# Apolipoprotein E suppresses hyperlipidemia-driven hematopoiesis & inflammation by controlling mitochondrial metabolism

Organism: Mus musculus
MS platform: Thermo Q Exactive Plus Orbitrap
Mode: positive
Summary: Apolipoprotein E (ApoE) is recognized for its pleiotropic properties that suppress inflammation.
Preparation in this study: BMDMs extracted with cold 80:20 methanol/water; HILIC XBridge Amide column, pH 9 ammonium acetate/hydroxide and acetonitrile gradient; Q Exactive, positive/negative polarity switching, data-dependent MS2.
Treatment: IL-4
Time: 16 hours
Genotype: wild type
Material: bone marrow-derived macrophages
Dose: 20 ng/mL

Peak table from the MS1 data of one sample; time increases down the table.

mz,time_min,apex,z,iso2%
146.1650,7.50,1.0e5,-,-
196.1177,7.50,1.0e5,-,-
180.1018,7.50,9.0e4,-,-
714.0627,7.53,1.1e6,-,-
132.0970,7.53,5.7e5,-,-
148.0966,7.53,1.6e5,-,-
552.5593,7.53,8.8e4,-,-
819.0722,7.53,7.9e4,-,-
60.0558,7.55,1.5e6,-,-
134.1173,7.55,7.5e5,-,-
718.0565,7.55,3.8e5,-,-
134.1060,7.55,3.0e5,-,-
460.1200,7.55,2.2e5,-,-
871.0748,7.55,1.6e5,-,-
132.1581,7.55,1.4e5,-,-
132.1100,7.55,1.2e5,-,-
402.2325,7.55,8.6e4,-,-
611.0512,7.55,7.7e4,-,-
173.1283,7.58,1.4e6,1,-
210.0794,7.58,1.2e5,-,-
339.0480,7.58,1.2e5,-,-
557.0520,7.58,8.0e4,-,-
425.1373,7.61,5.6e5,1,-
120.1019,7.61,3.5e5,-,-
155.1289,7.61,1.3e5,-,-
420.5499,7.61,1.0e5,-,-
446.0532,7.64,8.2e5,-,-
302.1959,7.64,5.8e5,1,-
553.0586,7.64,5.6e5,-,-
79.2286,7.64,5.4e5,-,-
501.0534,7.64,5.2e5,-,-
551.0615,7.64,4.7e5,-,-
79.0068,7.64,4.6e5,-,-
79.4505,7.64,4.2e5,-,-
874.0711,7.64,2.9e5,1,-
658.0650,7.64,2.0e5,-,-
604.0637,7.64,1.8e5,-,-
877.0662,7.64,1.4e5,1,-
417.5545,7.64,1.0e5,-,-
79.8944,7.64,8.1e4,-,-
707.0741,7.67,1.4e6,-,-
712.0659,7.67,1.0e6,-,-
721.0533,7.67,7.8e5,-,-
444.0562,7.67,7.3e5,-,-
137.0708,7.67,7.2e5,-,-
552.0600,7.67,6.6e5,-,-
555.0549,7.67,3.0e5,-,-
79.2273,7.67,2.8e5,-,-
606.0613,7.67,2.8e5,-,-
219.1854,7.67,2.5e5,-,-
283.0496,7.67,1.8e5,-,-
192.1017,7.67,1.3e5,-,-
79.6711,7.67,1.1e5,-,-
244.0928,7.67,7.0e4,-,-
550.0632,7.70,2.5e5,-,-
556.0533,7.70,2.1e5,-,-
174.1124,7.70,1.4e5,-,-
870.0764,7.70,9.3e4,-,-
365.5498,7.70,7.5e4,-,-
130.0499,7.72,1.1e6,1,-
497.0593,7.72,5.0e5,1,-
660.0619,7.72,2.0e5,-,-
344.2064,7.72,7.3e4,-,-
716.0593,7.75,7.7e5,-,-
607.0592,7.75,3.6e5,-,-
605.0622,7.75,3.4e5,-,-
342.0438,7.75,3.3e5,-,-
393.0502,7.75,2.7e5,-,-
285.0467,7.75,2.7e5,-,-
79.0054,7.75,2.5e5,-,-
442.0592,7.75,2.4e5,1,-
79.4492,7.75,2.3e5,-,-
78.7849,7.75,2.1e5,-,-
876.0677,7.75,2.1e5,-,-
173.0920,7.75,2.0e5,-,-
603.0644,7.75,1.6e5,-,-
197.0919,7.75,1.3e5,-,-
656.0673,7.75,1.2e5,-,-
78.7836,7.75,1.1e5,-,-
715.1270,7.75,9.3e4,-,-
872.0737,7.78,2.3e5,-,-
450.0473,7.78,2.0e5,-,-
337.0511,7.78,8.8e4,-,-
132.1590,7.81,1.5e5,-,-
218.1277,7.81,1.3e5,-,-
164.1281,7.84,1.1e6,1,-
159.0651,7.84,3.6e5,-,-
314.1806,7.84,9.9e4,-,-
69.0699,7.84,7.4e4,-,-
132.0899,7.84,7.1e4,-,-
132.0977,7.87,5.7e5,-,-
177.0433,7.87,3.6e5,-,-
171.0763,7.87,2.9e5,-,-
662.0588,7.87,1.7e5,-,-
395.0470,7.87,1.7e5,-,-
389.0561,7.87,1.4e5,-,-
460.1204,7.89,1.0e6,1,7
554.0562,7.89,5.7e5,-,-
391.0530,7.89,3.3e5,-,-
608.0583,7.89,1.9e5,-,-
